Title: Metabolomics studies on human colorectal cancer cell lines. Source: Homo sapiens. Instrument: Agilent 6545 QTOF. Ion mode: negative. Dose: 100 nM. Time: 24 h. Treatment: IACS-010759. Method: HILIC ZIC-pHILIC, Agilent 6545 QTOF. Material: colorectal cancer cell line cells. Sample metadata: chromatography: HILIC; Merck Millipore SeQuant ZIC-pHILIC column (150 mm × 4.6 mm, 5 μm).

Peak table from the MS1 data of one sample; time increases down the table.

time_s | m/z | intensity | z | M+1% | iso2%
1319 | 603.987 | 2.4e3 | - | - | -
1321 | 292.911 | 4.3e3 | - | - | -
1321 | 138.956 | 3.3e3 | - | - | -
1323 | 100.999 | 2.3e3 | - | - | -
1323 | 366.844 | 2.1e3 | - | - | -
1323 | 560.901 | 2.6e3 | - | - | -
1325 | 120.053 | 5.6e3 | - | - | -
1325 | 302.928 | 2.2e3 | - | - | -
1327 | 417.096 | 6.4e3 | - | - | -
1328 | 313.952 | 2.7e3 | - | - | -
1329 | 204.930 | 3.4e3 | - | - | -
1329 | 170.997 | 2.2e3 | - | - | -
1329 | 435.105 | 2.1e3 | - | - | -
1329 | 231.005 | 2.3e3 | - | - | -
1330 | 116.941 | 2.3e3 | - | - | -
1332 | 352.098 | 5.6e3 | - | - | -
1333 | 244.906 | 3.6e3 | - | - | -
1333 | 270.939 | 2.5e3 | - | - | -
1333 | 366.930 | 2.2e3 | - | - | -
1334 | 96.990 | 4.5e3 | - | - | -
1335 | 394.998 | 2.3e3 | - | - | -
1335 | 560.900 | 2.6e3 | - | - | -
1336 | 272.883 | 2.3e3 | - | - | -
1337 | 188.956 | 2.4e3 | - | - | -
1337 | 234.941 | 3.7e3 | - | - | -
1337 | 260.879 | 2.5e3 | - | - | -
1337 | 435.104 | 2.3e3 | - | - | -
1337 | 257.929 | 2.2e3 | - | - | -
1337 | 244.924 | 2.1e3 | - | - | -
1338 | 120.053 | 5.7e3 | - | - | -
1339 | 352.098 | 6.0e3 | 1 | 26 | -
1341 | 418.099 | 2.5e3 | - | - | -
1341 | 444.997 | 2.3e3 | - | - | -
1342 | 330.979 | 4.1e3 | - | - | -
1342 | 199.955 | 2.3e3 | - | - | -
1343 | 210.972 | 4.6e3 | - | - | -
1344 | 394.976 | 4.7e3 | - | - | -
1344 | 603.989 | 2.6e3 | - | - | -
1344 | 130.993 | 3.2e3 | - | - | -
1346 | 310.876 | 2.9e3 | - | - | -
